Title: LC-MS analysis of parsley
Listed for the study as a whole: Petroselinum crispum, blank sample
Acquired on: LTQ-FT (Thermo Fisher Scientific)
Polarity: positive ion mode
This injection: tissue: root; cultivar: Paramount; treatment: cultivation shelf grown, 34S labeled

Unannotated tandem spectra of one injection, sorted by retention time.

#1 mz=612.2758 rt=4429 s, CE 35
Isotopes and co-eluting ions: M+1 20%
594.4072 / 1000
537.3057 / 148
582.4659 / 123
542.3259 / 79

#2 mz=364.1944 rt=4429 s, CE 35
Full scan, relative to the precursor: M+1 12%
121.9298 / 1000
243.2193 / 344
275.1426 / 337
346.4018 / 237
320.2326 / 158
354.9849 / 66
318.2440 / 59
244.9095 / 57

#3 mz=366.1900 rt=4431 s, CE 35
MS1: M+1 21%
123.8808 / 1000
244.2052 / 214
243.0850 / 153
124.9628 / 143
278.1260 / 136
277.1990 / 115
349.3916 / 106
348.4157 / 48

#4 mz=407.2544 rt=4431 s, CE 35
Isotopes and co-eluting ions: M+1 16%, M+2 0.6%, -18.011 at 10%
320.2912 / 1000
389.2544 / 966
331.3660 / 185
363.2309 / 121
375.3586 / 101
390.2111 / 95
372.2841 / 45

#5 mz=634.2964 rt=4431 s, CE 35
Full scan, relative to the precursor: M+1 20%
487.3893 / 1000
384.2495 / 692
297.0877 / 508
358.3391 / 251
402.3997 / 143
486.7618 / 126
559.4892 / 110
386.3943 / 86
419.2248 / 85
206.1684 / 69
351.1320 / 60
616.1983 / 59
309.1016 / 52
401.7570 / 48
505.2839 / 48
431.3412 / 43
335.0851 / 43

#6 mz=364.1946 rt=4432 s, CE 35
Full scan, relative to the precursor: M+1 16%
121.8810 / 1000
243.2092 / 353
346.3544 / 318
275.1284 / 289
320.2545 / 93
331.4108 / 75
345.1915 / 73
247.3045 / 45

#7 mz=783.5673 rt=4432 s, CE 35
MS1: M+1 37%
739.8432 / 1000
709.9276 / 802
735.8948 / 622
685.0025 / 568
540.7215 / 551
748.1422 / 442
709.2431 / 430
604.7113 / 398
635.6008 / 378
741.6928 / 377
633.2307 / 358
655.5722 / 354
587.3127 / 337
396.2513 / 335
752.3226 / 332
693.8390 / 306
765.3098 / 305
651.4597 / 304
648.1228 / 281
719.3598 / 257
556.4719 / 233
764.6263 / 233

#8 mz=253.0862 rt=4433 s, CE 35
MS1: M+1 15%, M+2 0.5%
151.0030 / 1000
238.0926 / 122
225.1387 / 103
128.9974 / 89
197.0941 / 59
235.1202 / 49
167.1133 / 41

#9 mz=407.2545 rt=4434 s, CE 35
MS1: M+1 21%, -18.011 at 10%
320.1955 / 1000
389.2745 / 809
331.2782 / 188
345.3510 / 130
363.2393 / 124
375.3338 / 116
390.3823 / 77

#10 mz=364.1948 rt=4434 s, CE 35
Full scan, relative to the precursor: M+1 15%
121.9358 / 1000
243.1554 / 446
346.3131 / 391
320.2509 / 315
275.0528 / 259
355.1578 / 160
345.3984 / 143
331.2992 / 125
332.2194 / 55
170.1220 / 46
348.6845 / 43

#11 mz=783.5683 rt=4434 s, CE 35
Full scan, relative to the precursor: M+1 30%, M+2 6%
764.5778 / 1000
643.5023 / 531
760.5145 / 503
619.3499 / 437
765.3676 / 348
751.4671 / 310
675.4989 / 258
573.3705 / 257
613.9007 / 240
727.4344 / 240
650.0396 / 205
447.5439 / 204
331.2940 / 204
714.5339 / 187
739.6656 / 177
644.9000 / 170
651.1721 / 152
712.0987 / 152
704.9553 / 152
521.0359 / 152
678.0594 / 151
508.8388 / 118
639.7966 / 116
313.7446 / 103

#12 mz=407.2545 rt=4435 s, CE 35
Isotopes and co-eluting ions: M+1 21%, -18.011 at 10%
390.3140 / 1000
321.2310 / 718
320.2208 / 527
389.4364 / 251
345.3282 / 145
332.3381 / 139
346.3316 / 108
364.4324 / 104
391.2055 / 103
376.3389 / 102
375.4063 / 82
347.3111 / 56
331.3762 / 54

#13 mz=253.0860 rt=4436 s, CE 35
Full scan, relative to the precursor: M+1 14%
150.9270 / 1000
238.0854 / 150
128.9820 / 115
225.1780 / 108
197.1005 / 59
235.1740 / 43

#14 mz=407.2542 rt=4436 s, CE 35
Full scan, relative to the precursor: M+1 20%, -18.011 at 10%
390.3105 / 1000
321.2206 / 721
320.2109 / 466
389.3256 / 213
364.4070 / 157
375.4387 / 115
391.2038 / 97
346.3172 / 93
363.3590 / 68
376.3695 / 63
331.3006 / 48
347.2661 / 48
372.3443 / 47

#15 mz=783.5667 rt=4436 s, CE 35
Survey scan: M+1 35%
764.9250 / 1000
760.7520 / 855
627.9068 / 797
712.4471 / 739
765.6021 / 648
774.4933 / 585
708.0776 / 497
669.3941 / 404
385.3565 / 358
746.8949 / 357
715.3154 / 326
586.7245 / 326
721.3608 / 310
766.3016 / 300
759.3483 / 276
739.0200 / 275
763.0298 / 275
521.6123 / 274
663.2420 / 249
737.1279 / 222
702.1992 / 172
582.2180 / 171

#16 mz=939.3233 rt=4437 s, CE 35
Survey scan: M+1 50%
894.5546 / 1000
921.2234 / 718
611.6226 / 441
751.8133 / 409
483.2548 / 399
920.2676 / 327
840.8981 / 294
818.9387 / 264
435.2629 / 245
772.2322 / 244
695.5042 / 231
863.4971 / 205
604.1412 / 186
785.4069 / 186
858.5893 / 167
875.3818 / 167
809.8809 / 167

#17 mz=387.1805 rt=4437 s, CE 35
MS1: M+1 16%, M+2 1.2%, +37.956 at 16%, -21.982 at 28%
281.0922 / 1000
369.3466 / 840
368.3160 / 583
126.9572 / 435
232.9281 / 371
263.0471 / 332
258.2953 / 241
265.2715 / 226
351.7486 / 224
119.0138 / 188
341.6507 / 161
374.1245 / 140
225.0797 / 137
340.3588 / 135
314.3662 / 135
135.0534 / 126
323.1507 / 117
377.7533 / 111
338.3489 / 109
327.7220 / 99
242.1359 / 99
267.1505 / 95
378.6855 / 94
255.2375 / 91
195.8131 / 88
207.0353 / 82
237.2119 / 82
358.1158 / 78

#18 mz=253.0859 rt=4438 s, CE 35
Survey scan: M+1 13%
151.0422 / 1000
253.0882 / 548
238.1470 / 159
128.9294 / 116
225.1654 / 108
197.0599 / 41

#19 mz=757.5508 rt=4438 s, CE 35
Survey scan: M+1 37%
739.2681 / 1000
740.1110 / 546
659.7678 / 366
511.8677 / 298
681.4219 / 283
497.3942 / 278
367.7096 / 278
697.5355 / 278
682.4301 / 267
475.2505 / 263
610.2426 / 262
453.4614 / 262
376.2853 / 250
512.5576 / 247
479.4630 / 246
501.4914 / 240
387.3696 / 231
676.7075 / 231
455.0441 / 230
540.5504 / 214
554.4537 / 202
616.1318 / 202
513.5790 / 184
711.7729 / 184
535.7795 / 184
430.3741 / 183
656.5088 / 170
400.4928 / 168

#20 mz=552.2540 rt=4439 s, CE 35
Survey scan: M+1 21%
405.2302 / 1000
423.1286 / 111
477.3917 / 65

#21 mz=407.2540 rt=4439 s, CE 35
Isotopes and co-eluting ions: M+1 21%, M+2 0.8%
390.2825 / 1000
321.2997 / 917
320.2328 / 432
332.4032 / 169
346.3840 / 162
376.3162 / 160
364.3597 / 158
389.2880 / 147
345.3924 / 102
391.2142 / 99
373.0074 / 87
375.2713 / 72
363.3875 / 60
291.1963 / 42

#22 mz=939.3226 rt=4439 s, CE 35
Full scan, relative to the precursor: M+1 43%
809.5374 / 1000
791.5381 / 599
921.5708 / 533
297.2226 / 503
920.3347 / 359
716.8760 / 358
347.2539 / 354
864.2928 / 351
906.5873 / 330
695.5032 / 322
663.0453 / 321
892.4898 / 292
749.8154 / 291
701.7607 / 261
644.2798 / 261
727.4863 / 203
613.6416 / 203

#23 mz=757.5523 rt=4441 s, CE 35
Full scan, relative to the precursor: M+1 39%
739.4175 / 1000
742.2711 / 754
501.4345 / 666
430.4095 / 593
721.5134 / 591
549.3127 / 572
479.3347 / 536
537.9196 / 489
620.5212 / 469
725.3126 / 399
528.2518 / 369
628.0820 / 355
681.4669 / 346
573.4140 / 345
516.5080 / 300
381.1122 / 299
515.2523 / 275
526.2567 / 275
576.7042 / 275
449.3882 / 265
567.5632 / 254
714.6136 / 252
422.3208 / 252
398.3352 / 230
645.8306 / 228
344.3058 / 228
305.1675 / 205
585.5897 / 181

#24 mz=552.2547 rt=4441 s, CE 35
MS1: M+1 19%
405.2347 / 1000
423.0652 / 120
477.2633 / 91

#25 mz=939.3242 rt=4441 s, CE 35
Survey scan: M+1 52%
921.5799 / 1000
920.4537 / 923
634.0223 / 441
895.4603 / 402
857.3460 / 367
924.0585 / 329
807.5052 / 269
863.2360 / 244
697.2084 / 243
879.8784 / 243
870.4980 / 224
505.1806 / 206
902.2736 / 205
818.7925 / 205
414.6674 / 186
744.7097 / 167
473.0564 / 151
775.5522 / 147

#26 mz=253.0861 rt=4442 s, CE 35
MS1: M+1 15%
150.9658 / 1000
152.0131 / 134
238.1781 / 123
225.1907 / 108
129.0007 / 98
197.1735 / 52
179.1514 / 44

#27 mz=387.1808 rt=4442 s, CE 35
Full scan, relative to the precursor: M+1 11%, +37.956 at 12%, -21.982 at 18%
369.1918 / 1000
281.1635 / 733
263.0729 / 418
126.9670 / 332
378.0251 / 300
265.1722 / 283
327.3867 / 242
118.8965 / 210
232.8392 / 166
368.2843 / 159
258.1507 / 153
145.0701 / 115
266.9161 / 114
244.9433 / 98
367.3018 / 95
242.1451 / 86
199.2165 / 81
297.0993 / 75
220.9648 / 67
176.1749 / 67
323.1450 / 67
269.1592 / 56
317.7003 / 55
212.9914 / 52
340.4210 / 52
303.8877 / 52
171.1933 / 52
180.9854 / 48

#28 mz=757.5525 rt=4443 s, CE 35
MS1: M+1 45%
739.4335 / 1000
707.3712 / 246
714.2077 / 201
711.9785 / 181
624.0424 / 145
721.8607 / 135
441.2245 / 115
590.2325 / 109
653.2285 / 107
549.4403 / 106
699.5779 / 106
246.2277 / 105
496.4427 / 97
720.4068 / 97
745.1636 / 96
623.3124 / 87
440.4376 / 86
610.3681 / 86
659.7886 / 86
400.1294 / 85
497.4609 / 85
269.2959 / 85
703.1144 / 76
461.1828 / 76
389.2351 / 76
628.4681 / 75
715.1909 / 66
565.1572 / 55

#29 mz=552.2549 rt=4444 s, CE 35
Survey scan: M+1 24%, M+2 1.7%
405.2853 / 1000
423.1732 / 125
477.3579 / 94

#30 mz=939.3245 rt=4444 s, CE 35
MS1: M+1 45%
924.1573 / 1000
922.0511 / 885
812.0718 / 513
793.7092 / 302
827.4301 / 302
635.0739 / 271
922.7789 / 256
775.6430 / 248
783.5517 / 248
695.7360 / 240
667.5097 / 232
800.9911 / 223
870.3791 / 200
575.2218 / 197
567.4493 / 197
598.5771 / 181
809.2651 / 180
834.1917 / 180
679.7747 / 164
471.5247 / 164
688.1892 / 164
921.2006 / 146
810.6767 / 130

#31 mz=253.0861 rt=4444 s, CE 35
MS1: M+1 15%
150.9632 / 1000
151.9520 / 129
238.1838 / 129
225.0914 / 88
128.9758 / 80
197.1672 / 58

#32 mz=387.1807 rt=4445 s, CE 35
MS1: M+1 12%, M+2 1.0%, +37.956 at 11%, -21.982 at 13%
281.0768 / 1000
369.1989 / 990
327.2353 / 730
263.0078 / 650
126.9223 / 558
118.9858 / 461
265.2382 / 413
350.3875 / 190
145.0355 / 154
346.3126 / 139
368.2403 / 126
322.9243 / 112
272.1155 / 101
147.0318 / 76
171.0138 / 75
134.9264 / 65
370.4003 / 65
363.2151 / 65
258.0635 / 60
132.9602 / 60
378.7173 / 60
351.2858 / 56
233.1353 / 51
295.3481 / 48
327.9305 / 46
354.8737 / 46
245.1659 / 46
285.8919 / 46

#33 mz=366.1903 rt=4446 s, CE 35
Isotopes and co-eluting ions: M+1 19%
123.9302 / 1000
243.1930 / 347
277.1935 / 228
348.3065 / 81

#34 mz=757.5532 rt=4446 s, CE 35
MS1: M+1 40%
501.3939 / 1000
519.5039 / 536
684.2796 / 450
740.7647 / 422
498.2090 / 413
632.9637 / 382
741.5225 / 354
688.1039 / 295
736.3194 / 278
654.2504 / 267
647.2893 / 245
479.5045 / 228
636.6633 / 224
497.4000 / 217
587.4550 / 211
737.1185 / 211
517.4736 / 194
281.2191 / 177
427.7205 / 177
689.2685 / 161
306.2915 / 161
441.0591 / 161
638.7003 / 144
499.3022 / 130

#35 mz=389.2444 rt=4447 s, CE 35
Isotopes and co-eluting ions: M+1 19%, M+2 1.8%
340.2510 / 1000
357.3309 / 985
371.3285 / 284
372.2935 / 182
339.4209 / 132
303.2684 / 126
329.2538 / 122
347.3124 / 108
354.4326 / 100
312.2759 / 97
278.2908 / 84
320.3076 / 81
298.3184 / 70
274.2021 / 63
322.2690 / 59
375.4233 / 52
246.1944 / 50
302.3197 / 46
271.2435 / 44
168.0912 / 40

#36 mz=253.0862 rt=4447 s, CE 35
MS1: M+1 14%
150.9907 / 1000
238.1423 / 153
152.0238 / 117
225.1940 / 82
129.0534 / 81
239.1690 / 57
197.0595 / 49

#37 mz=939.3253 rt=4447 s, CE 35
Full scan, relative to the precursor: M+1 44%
921.8146 / 1000
593.3536 / 308
716.4879 / 258
519.3380 / 230
828.2667 / 230
563.6093 / 212
631.8411 / 212
557.8984 / 202
412.1453 / 194
896.8560 / 157
879.1098 / 139

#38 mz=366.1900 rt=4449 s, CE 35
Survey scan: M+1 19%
123.9172 / 1000
243.2085 / 319
277.1151 / 204
348.3406 / 85

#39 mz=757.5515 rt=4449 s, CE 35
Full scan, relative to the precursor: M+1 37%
740.3884 / 1000
749.4686 / 348
737.1843 / 226
741.5382 / 207
584.3081 / 191
698.3884 / 183
721.9746 / 181
421.1127 / 173
497.3538 / 173
587.2114 / 172
620.6740 / 171
351.0239 / 161
677.3853 / 158
415.3577 / 152
455.1282 / 140
516.2102 / 139
713.2393 / 135
477.4191 / 130
445.9545 / 129
501.2889 / 129
517.1683 / 119
631.7540 / 119
658.7599 / 119
735.1520 / 119
395.3400 / 119
650.7697 / 119
662.3958 / 109
573.7176 / 109

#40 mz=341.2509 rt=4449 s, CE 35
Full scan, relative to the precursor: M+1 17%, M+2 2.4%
323.2629 / 1000

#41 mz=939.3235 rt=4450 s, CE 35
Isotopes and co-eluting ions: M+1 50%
811.5894 / 1000
879.7446 / 739
649.2015 / 628
810.3704 / 560
626.4156 / 529
792.5469 / 479
559.5643 / 410
823.4640 / 408
678.3716 / 374
922.3841 / 374
905.4359 / 339
717.1961 / 339
491.0999 / 307
865.3946 / 304
868.1497 / 304
510.3752 / 268
783.6420 / 231

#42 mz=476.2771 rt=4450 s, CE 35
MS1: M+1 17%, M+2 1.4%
335.3654 / 1000
272.1657 / 96
458.3118 / 86
271.1303 / 59

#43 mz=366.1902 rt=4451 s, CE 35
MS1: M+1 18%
123.8859 / 1000
243.2169 / 302
277.1730 / 210
348.3456 / 100

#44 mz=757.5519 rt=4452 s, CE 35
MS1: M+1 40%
587.1844 / 1000
741.5692 / 759
740.4497 / 686
479.5703 / 646
584.2049 / 564
517.4067 / 435
695.3177 / 378
521.2720 / 338
661.0498 / 336
345.1589 / 333
497.3349 / 333
712.6346 / 309
698.3922 / 287
725.6159 / 287
426.0851 / 264
480.8152 / 244
374.1105 / 241
501.3487 / 241
685.7728 / 241
629.2303 / 241
239.0782 / 241
280.9697 / 240
717.6666 / 219
527.5800 / 219
430.0021 / 196
677.0059 / 173
514.3672 / 173
573.2053 / 173

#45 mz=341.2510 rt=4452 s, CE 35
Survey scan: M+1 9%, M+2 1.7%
323.2725 / 1000

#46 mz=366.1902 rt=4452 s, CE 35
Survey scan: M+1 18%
123.9220 / 1000
244.1862 / 246
349.3350 / 227
124.9595 / 167
278.2192 / 152
242.9944 / 121
348.4315 / 82
277.2181 / 73

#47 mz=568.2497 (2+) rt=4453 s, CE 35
550.3427 / 1000
493.3077 / 963
388.3510 / 529
465.2441 / 228
549.5696 / 212
421.3181 / 189
259.2663 / 154
558.6122 / 150
422.2795 / 143
559.2940 / 142
318.1656 / 141
494.4909 / 126
826.5101 / 125
503.6494 / 122
551.4153 / 121
559.9429 / 78
530.3561 / 76
521.9470 / 75
523.4514 / 59
317.3481 / 56
439.2198 / 55
310.1655 / 52
355.0698 / 47
293.0648 / 43

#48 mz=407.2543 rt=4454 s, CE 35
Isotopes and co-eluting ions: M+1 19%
320.2474 / 1000
389.3572 / 831
363.2561 / 160
345.3923 / 136
375.3080 / 114
390.3153 / 103
347.3175 / 41

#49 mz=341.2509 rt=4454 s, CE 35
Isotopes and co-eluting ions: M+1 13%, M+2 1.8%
323.2611 / 1000
247.2719 / 67
135.0597 / 53

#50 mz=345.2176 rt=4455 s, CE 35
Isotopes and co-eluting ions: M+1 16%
300.1495 / 1000
328.2333 / 660
327.2770 / 494
284.3082 / 270
326.2891 / 233
191.1561 / 172
302.2939 / 90
174.1031 / 52
193.1464 / 44
272.2982 / 43
176.1469 / 43
179.0388 / 43
148.0393 / 42
303.3392 / 42

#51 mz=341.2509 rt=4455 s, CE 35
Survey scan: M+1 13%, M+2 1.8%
325.2067 / 1000
